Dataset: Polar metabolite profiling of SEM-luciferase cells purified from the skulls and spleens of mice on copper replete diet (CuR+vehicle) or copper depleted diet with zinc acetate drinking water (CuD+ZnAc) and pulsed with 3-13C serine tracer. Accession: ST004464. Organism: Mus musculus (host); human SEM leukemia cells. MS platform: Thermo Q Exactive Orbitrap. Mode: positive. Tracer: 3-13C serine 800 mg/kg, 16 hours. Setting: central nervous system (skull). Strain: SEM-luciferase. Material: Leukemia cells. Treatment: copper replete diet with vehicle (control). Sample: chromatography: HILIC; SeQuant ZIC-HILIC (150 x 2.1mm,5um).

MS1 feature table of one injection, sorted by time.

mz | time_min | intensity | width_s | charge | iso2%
514.281 | 6.07 | 3.7e5 | 20 | - | -
168.157 | 6.07 | 2.4e5 | 70 | - | -
469.371 | 6.07 | 2.1e5 | 31 | - | -
372.157 | 6.07 | 1.9e5 | 14 | - | -
676.029 | 6.07 | 1.5e5 | 8 | - | -
212.116 | 6.07 | 1.4e5 | 8 | - | -
306.165 | 6.07 | 1.4e5 | 10 | - | -
304.139 | 6.09 | 1.4e6 | 15 | - | -
116.035 | 6.09 | 7.3e5 | 8 | - | -
258.101 | 6.09 | 7.2e5 | 16 | - | -
270.066 | 6.09 | 5.9e5 | 11 | - | -
238.070 | 6.09 | 4.0e5 | 15 | - | -
343.243 | 6.09 | 3.9e5 | 36 | - | -
116.084 | 6.09 | 2.9e5 | 18 | - | -
116.054 | 6.09 | 2.6e5 | 16 | - | -
333.007 | 6.09 | 2.6e5 | 17 | - | -
260.189 | 6.09 | 2.1e5 | 37 | - | -
363.170 | 6.09 | 2.0e5 | 13 | - | -
359.139 | 6.09 | 1.7e5 | 9 | - | -
247.134 | 6.09 | 1.5e5 | 10 | - | -
176.091 | 6.09 | 1.5e5 | 9 | - | -
213.158 | 6.09 | 1.4e5 | 9 | - | -
86.060 | 6.09 | 1.2e5 | 25 | - | -
501.360 | 6.11 | 5.3e5 | 36 | - | -
283.123 | 6.11 | 5.3e5 | 18 | - | -
373.153 | 6.11 | 4.6e5 | 14 | - | -
358.144 | 6.11 | 3.5e5 | 16 | - | -
145.169 | 6.11 | 3.2e5 | 30 | - | -
636.007 | 6.11 | 2.8e5 | 11 | - | -
280.081 | 6.11 | 2.6e5 | 11 | - | -
213.062 | 6.11 | 1.8e5 | 8 | - | -
270.137 | 6.11 | 1.4e5 | 6 | - | -
150.058 | 6.13 | 1.3e6 | 18 | - | -
247.123 | 6.13 | 3.9e5 | 15 | - | -
231.093 | 6.13 | 3.1e5 | 23 | - | -
577.380 | 6.13 | 2.7e5 | 13 | - | -
384.168 | 6.13 | 2.3e5 | 13 | - | -
187.071 | 6.13 | 1.6e5 | 11 | - | -
119.085 | 6.13 | 1.4e5 | 10 | - | -
206.100 | 6.15 | 1.4e6 | 15 | - | -
116.104 | 6.15 | 7.2e5 | 13 | - | -
257.071 | 6.15 | 5.0e5 | 17 | - | -
172.060 | 6.15 | 3.6e5 | 15 | - | -
208.062 | 6.15 | 3.2e5 | 10 | - | -
281.104 | 6.15 | 3.0e5 | 13 | - | -
152.036 | 6.15 | 2.8e5 | 9 | - | -
310.164 | 6.15 | 2.7e5 | 15 | - | -
366.986 | 6.15 | 2.5e5 | 16 | - | -
190.107 | 6.15 | 2.3e5 | 14 | - | -
195.051 | 6.15 | 2.2e5 | 14 | - | -
210.194 | 6.15 | 1.9e5 | 32 | - | -
433.084 | 6.15 | 1.7e5 | 10 | - | -
185.164 | 6.15 | 1.6e5 | 14 | - | -
132.065 | 6.15 | 1.5e5 | 9 | - | -
392.126 | 6.15 | 1.4e5 | 7 | - | -
141.065 | 6.17 | 7.2e5 | 20 | - | -
338.120 | 6.17 | 4.1e5 | 15 | - | -
159.076 | 6.17 | 3.0e5 | 30 | - | -
468.360 | 6.17 | 2.2e5 | 83 | - | -
413.371 | 6.17 | 2.0e5 | 11 | - | -
391.007 | 6.17 | 1.6e5 | 11 | - | -
129.065 | 6.17 | 1.6e5 | 10 | - | -
190.089 | 6.17 | 1.3e5 | 11 | - | -
145.099 | 6.19 | 1.3e6 | 5 | - | -
189.123 | 6.19 | 7.9e5 | 16 | - | -
273.064 | 6.19 | 2.9e5 | 13 | - | -
217.079 | 6.19 | 2.8e5 | 11 | - | -
172.036 | 6.19 | 2.2e5 | 10 | - | -
513.053 | 6.19 | 1.5e5 | 8 | - | -
275.079 | 6.21 | 7.7e5 | 18 | - | -
116.104 | 6.21 | 7.1e5 | 10 | - | -
160.096 | 6.21 | 6.3e5 | 26 | - | -
314.112 | 6.21 | 3.8e5 | 13 | - | -
116.082 | 6.21 | 3.0e5 | 24 | - | -
486.326 | 6.21 | 2.3e5 | 11 | - | -
357.197 | 6.21 | 2.2e5 | 26 | - | -
780.447 | 6.21 | 2.1e5 | 14 | - | -
243.106 | 6.21 | 1.5e5 | 5 | - | -
189.086 | 6.22 | 1.4e6 | 33 | - | -
182.047 | 6.22 | 1.3e6 | 15 | - | -
157.060 | 6.22 | 1.3e6 | 15 | - | -
457.086 | 6.22 | 7.2e5 | 17 | 1 | -
244.087 | 6.22 | 6.5e5 | 15 | - | -
787.136 | 6.22 | 6.4e5 | 16 | - | -
176.037 | 6.22 | 4.7e5 | 15 | - | -
158.026 | 6.22 | 3.3e5 | 14 | - | -
146.026 | 6.22 | 3.2e5 | 16 | - | -
156.065 | 6.22 | 2.8e5 | 54 | - | -
955.318 | 6.24 | 1.4e6 | 14 | 1 | 15
463.063 | 6.24 | 1.2e6 | 15 | - | -
228.083 | 6.24 | 8.5e5 | 8 | - | -
262.121 | 6.24 | 6.8e5 | 22 | - | -
217.115 | 6.24 | 6.5e5 | 16 | - | -
303.071 | 6.24 | 6.3e5 | 16 | - | -
176.991 | 6.24 | 6.2e5 | 11 | - | -
289.063 | 6.24 | 5.8e5 | 18 | - | -
187.107 | 6.24 | 5.2e5 | 16 | - | -
350.961 | 6.24 | 5.1e5 | 18 | - | -
442.074 | 6.24 | 4.6e5 | 15 | - | -
202.070 | 6.24 | 4.2e5 | 21 | - | -
